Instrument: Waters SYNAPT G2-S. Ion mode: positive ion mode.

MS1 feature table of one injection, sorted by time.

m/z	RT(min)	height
497.3025	3.48	6.2e3
332.2428	3.48	6.2e3
119.0353	3.48	3.6e3
515.3114	3.48	3.5e3
586.3108	3.48	1.4e3
239.1048	3.48	1.3e3
623.4367	3.48	1.3e3
599.4366	3.54	4.5e3
124.9999	3.54	4.0e3
574.2186	3.54	3.2e3
508.3738	3.54	3.1e3
335.2359	3.54	2.3e3
594.3038	3.54	2.1e3
591.1969	3.54	1.9e3
258.1097	3.54	1.8e3
314.2318	3.54	1.4e3
158.1172	3.54	1.2e3
342.0177	3.54	1.1e3
416.3355	3.60	7.9e3
536.2610	3.60	2.8e3
415.0356	3.60	1.9e3
139.0503	3.60	1.6e3
207.0586	3.60	1.1e3
482.3588	3.69	5.2e3
565.2509	3.69	2.1e3
485.2532	3.69	1.6e3
386.2772	3.69	1.3e3
321.0591	3.69	1.2e3
688.3414	3.69	1.1e3
484.2806	3.75	4.9e3
468.3069	3.75	3.6e3
508.3368	3.75	3.4e3
508.2804	3.75	3.3e3
476.3074	3.75	3.2e3
257.1129	3.75	1.8e3
670.3319	3.75	1.3e3
594.2506	3.75	1.2e3
664.4538	3.75	1.1e3
149.0232	3.75	9.7e2
464.3119	3.83	5.4e3
356.0696	3.83	2.3e3
651.5324	3.83	1.7e3
357.0670	3.83	1.6e3
362.2766	3.83	1.3e3
339.2888	3.89	4.4e3
337.2740	3.89	3.1e3
462.2965	3.89	3.1e3
836.5414	3.89	2.5e3
625.5161	3.89	2.5e3
460.2808	3.89	2.0e3
812.5409	3.89	1.8e3
221.0841	3.89	1.3e3
414.3199	3.97	5.3e3
599.5006	3.97	3.8e3
536.1631	3.97	3.3e3
388.3045	3.97	3.0e3
808.5091	3.97	2.1e3
750.5552	3.97	1.6e3
784.5076	3.97	1.2e3
504.3027	4.04	7.0e3
227.1416	4.04	5.1e3
548.2725	4.04	5.0e3
558.2333	4.04	4.8e3
602.2025	4.04	4.1e3
562.2291	4.04	4.0e3
114.0663	4.04	3.9e3
794.5070	4.04	3.3e3
288.2165	4.04	3.2e3
538.2320	4.04	2.9e3
586.2284	4.04	2.7e3
798.3117	4.04	2.4e3
554.2035	4.04	2.3e3
457.2309	4.04	2.2e3
220.1327	4.04	2.1e3
481.2313	4.04	1.8e3
511.1146	4.04	1.7e3
412.3039	4.04	1.6e3
570.2545	4.04	1.6e3
551.6297	4.04	1.5e3
740.0739	4.04	1.4e3
306.3056	4.04	1.1e3
548.3084	4.10	7.8e3
531.2458	4.10	6.8e3
514.2288	4.10	6.5e3
343.0441	4.10	6.4e3
547.2202	4.10	6.3e3
507.2470	4.10	6.2e3
501.2345	4.10	5.7e3
556.2791	4.10	5.5e3
822.5327	4.10	5.4e3
578.2019	4.10	5.4e3
431.2753	4.10	5.4e3
828.5481	4.10	5.3e3
771.1604	4.10	5.2e3
523.2197	4.10	5.2e3
524.2727	4.10	4.8e3
320.9881	4.10	4.7e3
500.2748	4.10	4.5e3
506.2622	4.10	4.0e3
289.0395	4.10	4.0e3
516.2458	4.10	3.8e3
818.5073	4.10	3.5e3
532.3344	4.10	3.2e3
540.3032	4.10	2.5e3
592.2519	4.10	2.5e3
726.0964	4.10	2.4e3
585.3174	4.10	2.3e3
576.3404	4.10	2.3e3
537.1634	4.10	2.0e3
817.6621	4.10	2.0e3
490.2889	4.10	1.8e3
327.0670	4.10	1.8e3
815.6491	4.10	1.7e3
365.2767	4.10	1.7e3
433.2320	4.10	1.7e3
831.6800	4.10	1.6e3
452.2772	4.10	1.5e3
505.2313	4.10	1.4e3
444.3625	4.10	1.3e3
430.0878	4.10	1.1e3
575.5000	4.10	1.1e3
527.0912	4.18	7.5e3
503.2523	4.18	5.9e3
296.0639	4.18	5.5e3
280.0916	4.18	5.2e3
305.0140	4.18	5.0e3
502.3465	4.18	4.0e3
824.5524	4.18	3.5e3
724.0989	4.18	2.9e3
556.2166	4.18	2.9e3
546.2935	4.18	2.5e3
848.5486	4.18	2.3e3
845.6924	4.18	2.1e3
843.6791	4.18	1.9e3
634.1922	4.18	1.9e3
608.2289	4.18	1.6e3
841.6631	4.18	1.6e3
628.1765	4.18	1.4e3
540.3619	4.18	1.4e3
519.1777	4.18	1.4e3
282.2789	4.18	1.3e3
708.1262	4.24	3.6e3
166.0725	4.24	3.2e3
550.6263	4.24	3.1e3
578.3226	4.24	2.3e3
515.5357	4.24	1.4e3
102.0913	4.24	1.2e3
254.1168	4.33	4.9e3
339.2581	4.33	2.0e3
112.0505	4.33	1.6e3
208.0638	4.33	1.6e3
179.0850	4.33	1.1e3
465.2679	4.39	7.4e3
209.1322	4.39	6.3e3
360.2732	4.39	5.6e3
540.2801	4.39	2.9e3
483.2783	4.39	2.8e3
183.1165	4.39	2.0e3
295.2049	4.39	1.7e3
420.2192	4.39	1.6e3
366.1715	4.39	1.5e3
213.1632	4.39	1.5e3
185.1320	4.39	1.5e3
141.0699	4.39	1.3e3
241.1580	4.39	1.3e3
237.1620	4.39	1.2e3
368.1882	4.39	1.1e3
155.0848	4.47	9.9e2
248.0640	4.47	7.9e2
120.0192	4.53	7.7e3
311.0309	4.53	5.5e3
690.2822	4.53	3.9e3
198.9675	4.53	3.3e3
137.3188	4.53	2.6e3
706.1290	4.53	2.2e3
174.9931	4.53	1.9e3
707.1302	4.53	1.7e3
457.1380	4.53	1.5e3
137.3516	4.53	1.2e3
358.2574	4.53	1.2e3
337.0030	4.53	1.0e3
235.0135	4.59	7.8e3
779.1455	4.59	3.0e3
137.3047	4.59	2.8e3
705.1294	4.59	2.8e3
137.1934	4.59	2.4e3
274.2010	4.59	2.3e3
137.1416	4.59	1.8e3
701.4057	4.59	1.4e3
196.9837	4.59	1.4e3
500.2917	4.59	1.4e3
381.2504	4.67	4.4e3
779.1528	4.67	3.0e3
212.9577	4.67	2.7e3
781.1473	4.67	2.4e3
591.3243	4.67	2.0e3
181.0096	4.67	1.7e3
116.1068	4.67	1.6e3
550.2888	4.67	1.3e3
212.2373	4.67	1.3e3
437.3122	4.67	1.2e3
598.3328	4.67	1.1e3
616.3439	4.67	1.1e3
349.1828	4.67	6.6e2
309.0477	4.73	7.3e3
293.0735	4.73	3.8e3
122.0236	4.73	2.3e3
409.2813	4.73	1.9e3
634.2523	4.73	1.2e3
291.0482	4.82	2.8e3
623.3154	4.82	2.8e3
175.0014	4.82	1.9e3
486.5015	4.82	1.7e3
283.2629	4.82	8.0e2
639.2874	4.88	5.3e3
659.2556	4.88	3.4e3
240.2683	4.88	2.8e3
117.0555	4.88	2.7e3
643.2826	4.88	2.1e3
459.4734	4.88	1.1e3
477.2325	4.96	3.5e3
514.5324	4.96	3.1e3
326.3775	4.96	2.4e3
574.3501	4.96	1.6e3
125.1072	4.96	1.5e3
572.3626	4.96	1.3e3
608.2359	5.02	5.1e3
751.2293	5.02	3.3e3
386.2761	5.02	2.8e3
418.1740	5.02	1.8e3
616.3866	5.02	1.5e3
115.0544	5.02	1.4e3
415.2528	5.02	1.3e3
368.4241	5.02	1.2e3
430.3865	5.02	1.0e3
507.3651	5.02	8.9e2
385.2724	5.08	6.7e3
336.0694	5.08	3.9e3
592.2616	5.08	2.8e3
836.2358	5.08	2.3e3
298.1136	5.08	2.0e3
201.1119	5.08	1.8e3
253.1165	5.08	1.5e3
678.3560	5.08	1.2e3
551.3310	5.08	1.0e3
133.0642	5.08	9.0e2
391.2832	5.16	6.2e3
564.2659	5.16	5.4e3
447.2489	5.16	5.0e3
563.2627	5.16	3.9e3
760.5799	5.16	3.5e3
640.4011	5.16	2.8e3
149.0456	5.16	2.5e3
465.2388	5.16	2.4e3
159.1168	5.16	2.4e3
311.2364	5.16	2.2e3
206.1173	5.16	2.1e3
135.0303	5.16	2.0e3
371.2260	5.16	1.6e3
354.2994	5.16	1.5e3
540.3637	5.16	1.3e3
315.1082	5.16	1.3e3
223.1472	5.16	1.3e3
652.4070	5.16	1.2e3
294.2059	5.16	1.2e3
184.1808	5.16	1.1e3
597.3008	5.16	1.0e3
195.1152	5.16	8.3e2
118.0651	5.16	7.9e2
209.1536	5.22	8.0e3
315.1335	5.22	6.8e3
137.0944	5.22	6.6e3
528.2701	5.22	6.6e3
194.0672	5.22	4.4e3
584.2357	5.22	4.3e3
137.0632	5.22	3.9e3
106.0498	5.22	3.8e3
165.0649	5.22	3.8e3
243.0874	5.22	3.4e3
347.1839	5.22	3.3e3
663.4512	5.22	3.2e3
310.2006	5.22	3.1e3
786.5985	5.22	2.9e3
113.0345	5.22	2.9e3
287.1384	5.22	2.6e3
271.0925	5.22	2.5e3
252.1699	5.22	2.2e3
297.2167	5.22	2.2e3
285.0970	5.22	1.7e3
226.1436	5.22	1.7e3
512.3334	5.22	1.6e3
687.3179	5.22	1.5e3
145.1014	5.22	1.3e3
325.2124	5.22	1.2e3
258.1811	5.22	1.1e3
133.1011	5.22	1.1e3
173.1319	5.22	1.1e3
810.5955	5.22	1.1e3
207.0322	5.22	1.0e3
399.3574	5.22	9.6e2
147.1169	5.22	9.2e2
388.3918	5.22	7.7e2
314.1490	5.31	4.0e3
353.2462	5.31	3.6e3
371.2569	5.31	3.0e3
429.0873	5.31	3.0e3
308.1851	5.31	2.7e3
343.2950	5.31	2.6e3
265.1117	5.31	2.1e3
666.3855	5.31	1.8e3
181.1699	5.31	1.6e3
631.3467	5.31	1.6e3
503.1053	5.31	1.5e3
430.0879	5.31	1.4e3
387.2875	5.31	1.4e3
687.3087	5.31	1.3e3
427.3869	5.31	1.3e3
413.3055	5.31	1.2e3
271.2036	5.31	1.1e3
328.2084	5.31	1.1e3
131.0855	5.31	1.0e3
445.2926	5.31	1.0e3
214.2522	5.31	9.7e2
283.0479	5.31	9.3e2
280.1905	5.31	8.9e2
307.2013	5.31	8.5e2
264.1949	5.31	7.2e2
268.2632	5.37	6.1e3
330.2263	5.37	5.0e3
627.2907	5.37	4.7e3
688.3424	5.37	4.2e3
334.0851	5.37	4.0e3
420.1875	5.37	3.6e3
324.3252	5.37	2.9e3
296.2940	5.37	2.7e3
762.2149	5.37	2.2e3
568.2633	5.37	2.0e3
524.2942	5.37	1.8e3
371.3261	5.37	1.7e3
112.0506	5.37	1.5e3
184.1696	5.37	1.3e3
212.2007	5.37	1.0e3
608.3857	5.37	9.9e2
266.9984	5.37	9.9e2
175.1470	5.37	9.5e2
204.1124	5.37	9.5e2
230.1393	5.37	9.4e2
562.3240	5.45	6.8e3
796.5222	5.45	6.6e3
664.3426	5.45	5.9e3
721.5037	5.45	5.8e3
544.2644	5.45	5.7e3
393.1575	5.45	4.2e3
416.3002	5.45	4.2e3
629.3069	5.45	2.6e3
762.2169	5.45	2.5e3
205.0637	5.45	2.5e3
323.1961	5.45	2.2e3
258.1692	5.45	2.2e3
596.2959	5.45	1.9e3
346.3096	5.45	1.5e3
342.0164	5.45	1.3e3
171.1161	5.45	1.3e3
817.6642	5.45	1.2e3
602.3400	5.45	1.1e3
837.2321	5.45	1.1e3
133.9278	5.45	1.0e3
109.1012	5.45	7.3e2
317.0626	5.51	7.4e3
421.2698	5.51	7.1e3
335.0736	5.51	6.3e3
155.9741	5.51	6.1e3
697.2109	5.51	5.9e3
441.2387	5.51	5.8e3
363.2875	5.51	5.7e3
644.3752	5.51	5.4e3
155.0103	5.51	5.3e3
642.3587	5.51	3.9e3
429.3196	5.51	3.6e3
318.2257	5.51	3.3e3
114.9477	5.51	2.8e3
111.9847	5.51	2.2e3
203.1795	5.51	2.1e3
286.0896	5.51	1.9e3
634.2489	5.51	1.8e3
381.2499	5.51	1.6e3
343.2622	5.51	1.6e3
664.4546	5.51	1.4e3
348.2891	5.51	1.3e3
187.1463	5.51	1.1e3
167.1543	5.51	9.6e2
302.0629	5.57	2.7e3
645.1627	5.57	2.7e3
131.9300	5.57	2.1e3
157.9745	5.57	1.4e3
119.0860	5.57	9.6e2
236.1642	5.57	8.5e2
170.1652	5.57	7.9e2
209.2010	5.57	7.6e2
280.1228	5.57	7.4e2
